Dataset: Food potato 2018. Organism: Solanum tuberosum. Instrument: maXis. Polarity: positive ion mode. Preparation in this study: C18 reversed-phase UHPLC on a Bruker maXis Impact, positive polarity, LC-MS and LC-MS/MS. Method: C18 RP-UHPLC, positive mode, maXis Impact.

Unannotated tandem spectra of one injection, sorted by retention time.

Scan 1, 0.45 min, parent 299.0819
136.0617: 100
166.0715: 32
84.0807: 12
151.0746: 10
129.1018: 9
123.0444: 8
110.0722: 8
120.0802: 8
149.0434: 6
119.0328: 5
175.1176: 5
119.0467: 5
137.0615: 5
197.1303: 5
165.0535: 5
147.1113: 4
156.0750: 4
70.0655: 4

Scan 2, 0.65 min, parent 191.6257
110.0709: 100
156.0759: 16
83.0596: 11
93.0446: 8
95.0582: 6
86.0959: 5
111.0734: 4
82.0535: 3
157.0746: 3
107.0505: 3

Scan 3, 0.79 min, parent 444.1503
167.0331: 100
116.0703: 21
168.0387: 10
244.1299: 9
147.0732: 6
130.0502: 6
173.1257: 4
165.0171: 4
162.0227: 4
170.0288: 4
279.0793: 4
133.0589: 3
144.0096: 3
110.0753: 3

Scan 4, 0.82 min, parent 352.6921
163.0382: 100
135.0426: 16
222.1127: 12
209.0903: 10
145.0278: 9
129.1017: 9
127.0842: 8
147.0754: 5
164.0433: 5
226.1179: 5
130.0493: 5
117.0328: 5
84.0803: 4
175.0872: 4
165.0550: 3
159.0906: 3
120.0811: 3
184.1073: 3

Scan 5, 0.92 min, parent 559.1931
188.0703: 100
205.0968: 28
189.0735: 13
146.0594: 10
206.0997: 4
159.0910: 3

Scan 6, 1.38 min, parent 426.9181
260.1025: 100
278.1112: 33
261.1064: 22
300.0951: 15
110.0707: 11
141.0651: 10
232.1077: 8
279.1215: 7
129.1012: 6
282.0808: 6
130.0487: 4
120.0436: 3
136.0724: 3
120.0754: 3
360.8793: 3
301.0992: 3
84.0820: 3
361.2096: 2

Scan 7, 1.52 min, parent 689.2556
217.0966: 100
144.0801: 93
218.0997: 17
145.0830: 10
147.0439: 4
308.0836: 4
307.0822: 4
171.0910: 2

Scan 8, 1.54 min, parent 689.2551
217.0970: 100
144.0800: 94
218.1002: 15
145.0834: 13
147.0428: 6
307.0804: 5
308.0829: 3
171.0920: 2

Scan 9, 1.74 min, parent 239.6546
120.0802: 100
103.0536: 35
84.0803: 31
129.1018: 26
218.1528: 9
201.1222: 7
121.0836: 6
93.0694: 6
130.0865: 4
86.0958: 4
130.1042: 3

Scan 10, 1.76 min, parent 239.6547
120.0801: 100
84.0812: 28
103.0535: 28
129.1016: 22
201.1235: 8
218.1494: 7
121.0839: 6
130.1046: 4
86.0959: 4
93.0712: 4
91.0531: 3
85.0836: 3
130.0858: 3

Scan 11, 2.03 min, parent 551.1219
163.0382: 100
411.0602: 19
429.0695: 13
164.0409: 11
273.0297: 7
135.0438: 6
393.0493: 6
374.0766: 5
145.0258: 5
412.0641: 4
405.0706: 4
255.0165: 4
249.0227: 3
231.0182: 3
387.0581: 3
361.0443: 3
375.0355: 2
237.0100: 2

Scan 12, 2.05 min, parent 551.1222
163.0378: 100
429.0677: 16
411.0587: 11
164.0400: 11
135.0423: 8
273.0272: 7
145.0265: 6
249.0279: 5
231.0140: 5
393.0485: 4
255.0142: 4
430.0734: 3
412.0610: 3
213.0056: 3
405.0676: 3
387.0558: 3
323.0444: 3
361.0387: 2

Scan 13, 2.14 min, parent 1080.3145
163.0378: 100
355.1013: 41
377.0833: 15
164.0412: 10
356.1046: 8

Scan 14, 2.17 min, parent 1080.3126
163.0380: 100
355.1013: 43
377.0833: 17
164.0412: 9
356.1042: 8
747.1406: 2

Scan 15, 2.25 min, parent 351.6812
163.0378: 100
135.0431: 16
145.0272: 14
136.0741: 11
156.0760: 7
117.0327: 5
129.1006: 3
164.0401: 3
110.0699: 2

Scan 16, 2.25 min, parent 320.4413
110.0708: 100
177.0522: 66
145.0271: 51
129.1002: 42
84.0824: 18
149.0588: 14
136.0730: 12
254.1596: 11
112.0852: 11
83.0613: 10
164.1169: 10
155.0909: 9
117.0327: 9
166.0606: 8
186.1242: 8
175.1167: 7
220.1085: 7
93.0430: 6

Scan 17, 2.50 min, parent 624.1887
622.0245: 100
177.0529: 10
540.0023: 10
477.9860: 4
558.0133: 3
475.9897: 2

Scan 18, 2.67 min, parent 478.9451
476.2607: 100
223.1130: 67
222.1100: 51
224.1158: 43
477.2643: 18
110.0701: 13
129.1003: 10
237.1303: 10
475.2587: 10
166.0558: 9
123.0429: 8
236.1261: 6
136.0734: 6
165.0529: 5
459.2362: 5
317.0611: 5
225.1182: 4
294.1865: 4

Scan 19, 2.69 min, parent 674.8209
136.0735: 100
278.1101: 42
233.0883: 33
354.2085: 29
480.1664: 24
371.2381: 21
317.1044: 20
250.1158: 17
147.0418: 17
463.1439: 16
261.0844: 16
129.1002: 15
175.1159: 13
169.0956: 11
240.1309: 11
317.0647: 11
167.0332: 9
266.1466: 9

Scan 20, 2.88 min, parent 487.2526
147.0412: 100
173.1253: 31
293.0976: 29
156.0737: 16
136.0727: 10
201.1198: 7
200.0998: 6
148.0448: 6
207.0622: 5
110.0688: 5
269.1567: 5
174.1287: 4
271.1357: 4
111.0420: 3
129.0996: 3
128.1041: 3
292.1247: 3
119.0468: 3

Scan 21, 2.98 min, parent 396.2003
136.0728: 100
254.1571: 13
237.1302: 12
183.1448: 12
129.0998: 10
137.0767: 8
185.0992: 8
342.2084: 7
193.0940: 6
113.0685: 6
120.0789: 6
119.0464: 5
70.0655: 5
211.1387: 5
225.1662: 5
110.0692: 5
86.0950: 5
195.1105: 5

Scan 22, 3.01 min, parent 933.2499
317.0602: 100
318.0634: 17
771.1998: 16
479.1104: 13
933.2493: 7
772.2031: 6
480.1136: 3
319.0655: 3

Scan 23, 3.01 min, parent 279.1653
120.0782: 100
86.0950: 14
103.0525: 11
121.0810: 7
166.0843: 6
110.0692: 5
130.0627: 3

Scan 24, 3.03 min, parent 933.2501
317.0603: 100
318.0634: 16
771.2000: 15
479.1107: 13
933.2503: 7
772.2031: 6
480.1139: 3
319.0653: 3

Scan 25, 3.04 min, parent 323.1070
177.0508: 100
145.0253: 91
117.0308: 24
149.0564: 20
178.0559: 11
146.0286: 9
83.0468: 3
129.0992: 3
150.0616: 2
118.0345: 2
120.0788: 2
111.0410: 2

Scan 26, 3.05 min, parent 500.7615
159.0882: 100
177.0507: 47
157.1303: 30
170.0569: 24
130.0618: 15
323.1070: 15
86.0949: 14
175.1150: 12
132.0773: 12
400.1888: 12
160.0915: 11
244.1037: 9
186.0834: 8
400.6903: 8
227.0766: 7
300.1624: 7
371.1970: 7
129.0987: 6

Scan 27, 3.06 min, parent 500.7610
177.0507: 100
159.0882: 35
323.1068: 23
157.1303: 10
145.0253: 9
170.0565: 9
86.0945: 8
130.0615: 8
129.0988: 7
175.1159: 6
132.0772: 5
400.1897: 5
129.0635: 5
178.0539: 5
120.0781: 5
243.0976: 4
186.0826: 4
160.0918: 4

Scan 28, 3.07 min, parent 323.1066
145.0251: 100
177.0507: 100
117.0304: 22
149.0561: 18
178.0536: 10
146.0294: 6
111.0421: 3
150.0583: 3
83.0491: 2
110.0680: 2

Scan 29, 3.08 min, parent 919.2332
303.0443: 100
304.0476: 16
757.1832: 15
465.0944: 15
919.2314: 9
758.1863: 6
466.0981: 4
305.0480: 2

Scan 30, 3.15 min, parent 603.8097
186.1198: 100
603.8116: 98
214.1142: 83
129.0988: 79
147.1098: 58
102.0528: 56
120.0786: 43
243.0925: 39
130.0828: 37
327.1964: 35
260.1936: 34
478.2983: 25
84.0787: 23
147.0730: 20
240.1295: 20
233.1595: 20
240.0921: 19
260.1185: 18
